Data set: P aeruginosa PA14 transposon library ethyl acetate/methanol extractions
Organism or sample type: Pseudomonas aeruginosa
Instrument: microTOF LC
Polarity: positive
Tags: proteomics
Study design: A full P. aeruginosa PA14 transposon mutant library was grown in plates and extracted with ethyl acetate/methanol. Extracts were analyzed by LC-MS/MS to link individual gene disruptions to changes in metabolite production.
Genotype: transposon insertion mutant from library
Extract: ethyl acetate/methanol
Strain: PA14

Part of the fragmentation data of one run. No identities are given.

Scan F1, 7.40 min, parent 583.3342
153.055 1
162.055 1
165.055 1
255.238 1
264.123 1
265.118 1
347.234 2
441.211 2
481.248 2
497.287 7
498.276 4
539.326 2
539.438 1
563.542 2
570.357 2
580.440 1
581.391 2
583.330 100

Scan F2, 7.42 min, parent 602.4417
161.056 16
179.073 8
207.068 27
225.072 60
235.130 7
281.135 11
321.160 7
338.935 8
433.250 12
488.297 15
489.311 16
490.316 14
491.322 7
493.280 12
545.380 27
599.323 10
600.417 41
602.436 100

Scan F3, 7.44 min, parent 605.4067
161.061 12
179.078 9
200.953 6
207.070 7
225.076 41
226.082 7
281.134 10
432.225 7
433.249 16
434.258 11
489.307 6
490.311 13
493.281 10
545.382 32
546.384 7
602.441 29
603.443 19
605.404 100

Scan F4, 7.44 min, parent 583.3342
150.128 6
207.062 6
219.176 7
283.264 10
286.180 8
386.147 6
403.178 7
441.215 7
483.531 7
497.280 40
498.072 6
498.283 37
499.279 11
539.317 27
540.325 15
562.726 8
580.726 7
583.334 100

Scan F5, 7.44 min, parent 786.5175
158.957 12
254.154 13
260.150 10
261.070 14
272.172 12
279.092 12
282.152 11
300.157 23
346.172 33
412.381 13
555.343 10
614.359 15
666.462 11
674.360 13
719.417 10
726.481 13
727.502 11
786.508 100

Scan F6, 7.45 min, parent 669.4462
173.079 18
226.944 9
260.160 36
272.202 8
283.265 87
284.265 25
311.300 84
312.300 20
357.188 9
389.247 10
429.327 7
519.338 8
557.522 6
561.351 8
602.492 8
667.370 9
667.560 38
669.446 100

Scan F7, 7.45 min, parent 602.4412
163.137 20
207.059 33
225.073 76
281.129 18
299.162 18
329.149 17
354.278 15
381.153 17
433.256 26
488.308 15
490.317 35
493.284 22
497.393 15
545.380 22
546.398 25
599.325 32
600.418 47
602.436 100

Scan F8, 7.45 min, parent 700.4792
226.956 12
228.136 10
229.124 7
246.145 11
256.140 8
260.160 10
274.152 9
275.138 8
288.192 7
302.140 8
312.298 14
320.151 37
416.197 11
445.256 7
528.339 18
529.333 8
640.461 11
700.482 100

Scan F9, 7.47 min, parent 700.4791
219.129 8
226.958 10
229.127 12
247.157 10
256.136 14
274.151 17
275.142 8
302.140 16
311.291 8
312.295 16
320.151 28
321.147 13
416.202 17
528.326 18
529.339 16
640.460 13
645.365 12
700.475 100

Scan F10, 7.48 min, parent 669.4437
173.077 24
226.945 28
260.165 23
261.169 10
270.187 11
274.173 11
283.266 100
284.294 12
286.175 15
288.217 12
311.298 73
312.300 25
374.031 17
583.387 9
614.933 13
630.489 11
667.551 29
669.440 74

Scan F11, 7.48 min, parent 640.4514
177.152 7
184.125 8
208.045 11
217.105 16
274.162 6
283.263 24
311.297 38
312.302 6
337.163 6
348.365 9
529.425 6
535.352 7
599.318 15
600.344 12
601.321 6
637.544 16
638.545 17
640.452 100

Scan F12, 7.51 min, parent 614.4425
118.118 5
213.085 4
217.115 4
249.125 4
255.232 15
270.764 5
281.172 3
283.261 10
285.012 4
334.128 4
384.059 4
390.178 10
396.208 4
428.206 5
502.312 38
503.310 10
573.314 12
614.441 100

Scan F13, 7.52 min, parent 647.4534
174.086 10
260.171 8
270.177 11
306.204 7
311.221 10
312.077 9
405.216 9
406.192 8
517.329 8
518.322 7
519.295 7
535.324 14
576.556 10
577.462 5
645.367 5
645.547 14
647.449 100

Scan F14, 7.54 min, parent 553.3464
122.093 3
250.253 3
288.206 3
290.048 3
298.342 5
299.367 4
393.408 3
441.213 11
442.220 6
497.280 100
498.284 28
499.283 8
500.286 3
510.371 3
528.354 3
550.626 64
551.502 3
551.629 24

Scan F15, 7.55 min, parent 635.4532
90.973 4
158.963 4
226.952 21
283.013 3
283.260 22
303.233 3
311.288 5
335.237 3
341.274 3
364.258 3
400.252 3
437.342 4
506.031 3
509.302 13
510.305 3
608.641 7
631.561 3
635.452 100

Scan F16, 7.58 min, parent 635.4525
90.975 4
122.092 8
158.970 3
164.008 3
202.119 5
226.948 7
227.068 4
283.263 4
286.184 3
311.287 10
363.259 4
375.251 4
509.308 3
510.309 6
537.475 3
568.378 4
633.520 2
635.449 100

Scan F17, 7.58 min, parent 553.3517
114.134 7
130.159 8
157.095 10
233.228 7
272.148 9
286.314 6
298.347 34
299.326 7
370.193 7
442.233 7
492.357 6
497.267 21
498.277 15
510.411 6
511.442 5
550.503 5
550.627 100
551.636 51

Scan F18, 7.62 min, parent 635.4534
155.113 9
254.139 8
281.910 6
283.249 7
356.140 7
423.312 7
465.260 7
509.310 10
510.327 6
573.406 8
635.448 100

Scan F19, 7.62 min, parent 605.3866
90.972 6
185.095 5
197.973 6
326.310 8
331.234 5
436.342 5
524.258 7
533.508 4
537.394 100
538.397 37
539.402 11
540.391 10
562.484 5
603.431 5

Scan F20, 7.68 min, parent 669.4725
130.158 8
226.967 7
227.961 8
258.147 8
259.141 11
260.162 7
283.261 100
284.259 18
309.265 7
311.294 82
312.302 20
313.280 11
348.005 14
348.147 7
358.330 7
598.535 9
667.619 7
669.463 30

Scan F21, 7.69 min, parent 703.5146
162.940 10
225.925 11
226.951 33
244.137 10
260.168 17
288.199 13
306.201 10
352.143 11
362.934 13
367.132 24
439.206 15
497.261 15
589.317 11
591.374 21
592.364 14
645.360 18
701.485 18
703.508 100

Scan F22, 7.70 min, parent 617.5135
168.931 10
169.946 6
186.943 8
188.938 7
240.958 100
241.961 6
242.952 13
277.129 8
409.146 33
410.150 9
411.147 14
421.306 6
445.373 6
577.332 54
578.326 20
579.329 35
597.413 6
617.507 19

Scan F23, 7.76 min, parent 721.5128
226.953 8
260.190 6
335.247 8
379.908 9
383.141 10
384.131 9
439.208 8
453.361 7
495.271 8
496.282 8
553.320 8
582.630 6
607.379 27
664.462 7
683.209 8
685.431 100
686.446 10
719.414 8

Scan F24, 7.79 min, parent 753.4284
88.113 5
94.068 5
427.334 2
447.301 3
685.431 100
686.444 25
687.439 11
693.427 3
750.553 2

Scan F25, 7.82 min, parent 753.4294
88.113 4
315.077 4
385.131 4
401.053 7
415.101 4
495.246 4
613.175 5
623.509 4
653.221 4
660.458 5
667.191 4
668.269 4
685.233 5
685.434 100
686.428 39
687.443 14
703.455 4
751.459 4

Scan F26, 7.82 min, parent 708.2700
175.154 9
299.016 12
333.037 14
383.083 21
399.088 9
417.104 13
479.062 10
495.254 14
638.464 12
651.192 14
663.479 9
667.235 100
668.232 36
669.230 35
670.250 19
671.228 10
685.237 10
694.265 9

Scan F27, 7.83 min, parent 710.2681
333.055 9
335.048 9
383.087 7
385.071 11
433.117 10
439.204 10
461.074 7
496.267 12
607.386 11
629.156 8
651.211 8
652.188 7
667.229 100
668.240 27
669.230 66
670.234 26
671.227 10
685.230 10

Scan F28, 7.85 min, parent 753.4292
90.093 4
90.975 4
294.121 3
371.764 3
481.065 3
617.515 4
617.699 3
618.523 3
667.252 2
669.244 3
685.438 100
686.438 32
687.447 12
687.648 3

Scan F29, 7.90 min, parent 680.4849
164.010 28
283.261 23
307.112 24
328.099 20
383.141 54
384.122 31
439.195 79
440.203 23
495.270 55
497.310 15
551.334 100
552.330 23
607.397 88
608.398 43
663.482 23
664.451 18
665.454 30
677.578 18

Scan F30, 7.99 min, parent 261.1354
146.062 39
147.066 24
159.066 31
174.059 38
175.068 100
176.047 29
200.111 28

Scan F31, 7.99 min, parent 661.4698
179.064 13
225.075 27
303.197 8
307.083 12
325.088 8
362.262 7
366.887 8
383.131 9
430.919 7
439.193 9
489.323 11
495.266 9
547.374 7
549.334 14
550.336 24
601.440 12
658.505 7
661.462 100

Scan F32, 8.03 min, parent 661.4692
151.073 10
179.068 8
189.050 6
197.079 7
207.068 9
225.074 45
243.089 6
377.195 8
437.215 8
489.310 14
490.311 6
546.366 9
549.339 10
601.433 16
602.443 8
658.502 8
659.498 7
661.464 100

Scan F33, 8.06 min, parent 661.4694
161.058 14
179.072 5
197.079 12
207.069 5
225.074 54
226.076 10
243.089 10
377.197 7
437.210 7
489.322 20
490.325 5
546.377 7
549.343 12
601.437 27
602.444 9
658.499 17
659.526 9
661.463 100

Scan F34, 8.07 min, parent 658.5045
136.087 9
179.064 8
207.070 8
225.074 59
226.074 11
377.202 12
378.196 8
434.234 9
435.256 8
459.271 12
489.316 19
489.449 9
516.421 9
546.368 22
549.333 15
601.438 8
656.519 10
658.501 100

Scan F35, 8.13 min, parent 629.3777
158.963 3
178.129 2
208.946 2
219.129 2
226.944 3
227.954 2
283.271 4
297.269 3
377.268 3
409.144 3
418.266 3
473.409 2
474.339 2
559.511 3
564.467 2
590.444 3
629.375 100

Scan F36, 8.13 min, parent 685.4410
90.985 4
122.100 4
168.075 3
226.954 5
283.250 11
287.190 4
297.285 4
381.237 5
454.314 8
457.376 4
480.341 5
483.363 4
551.324 5
582.063 5
647.439 4
682.563 4
683.439 3
685.445 100

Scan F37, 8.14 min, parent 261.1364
146.064 8
147.073 18
159.067 14
175.064 100
176.067 30
177.065 12
188.073 14
189.077 15
195.782 6
202.086 20
228.985 7
259.150 10

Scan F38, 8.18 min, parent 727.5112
162.933 2
228.975 4
260.170 5
286.185 2
287.185 3
338.911 3
455.193 3
489.280 3
497.274 2
659.758 2
667.327 3
685.439 100
686.440 42
687.431 11
688.450 4
694.655 3
703.442 2
704.433 4

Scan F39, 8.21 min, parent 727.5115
161.018 3
173.086 2
219.071 3
246.164 3
260.159 4
284.193 3
286.220 4
288.237 3
466.428 3
585.310 4
685.435 100
686.440 42
687.443 13
688.457 2
689.170 3
725.628 2

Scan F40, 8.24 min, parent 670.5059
90.972 10
122.100 8
158.967 6
177.160 7
243.144 7
283.263 19
284.273 11
285.259 9
311.292 47
312.305 19
362.726 10
446.242 12
453.389 6
498.900 7
558.381 12
559.372 8
631.368 7
670.498 100

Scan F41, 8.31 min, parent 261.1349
104.050 17
146.061 11
175.064 100
176.067 14
189.070 15

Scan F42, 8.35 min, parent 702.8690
93.982 7
108.054 9
158.966 18
226.949 100
244.135 11
249.154 7
260.149 8
294.934 11
362.918 38
400.327 8
445.280 11
449.879 9
606.533 15
644.389 8
645.357 13
646.354 15
694.165 12
699.432 11

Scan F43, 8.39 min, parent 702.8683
90.975 11
158.961 42
226.951 100
258.148 9
259.122 7
260.160 28
282.273 7
294.936 8
355.070 6
384.144 9
477.855 7
548.452 5
589.281 6
633.520 7
645.365 8
646.405 5
666.371 5
700.471 8

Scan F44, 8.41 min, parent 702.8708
90.978 18
135.084 8
158.966 38
226.950 100
227.972 9
229.157 7
245.175 8
275.111 7
282.155 8
294.935 8
362.921 16
368.943 7
421.922 8
430.921 9
480.115 11
641.045 9
645.383 15
663.453 9

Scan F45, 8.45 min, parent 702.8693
90.978 4
158.964 10
159.968 4
226.950 100
228.145 3
244.945 3
288.193 3
294.944 11
299.094 3
301.137 3
362.924 13
430.906 5
496.268 2
565.130 3
567.120 3
574.167 3
645.354 7
699.423 2

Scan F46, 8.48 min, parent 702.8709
90.978 4
158.963 20
226.950 100
227.963 3
230.027 4
238.140 3
252.141 3
294.934 5
311.299 3
362.920 29
380.952 3
427.242 3
430.909 2
498.871 3
609.850 4
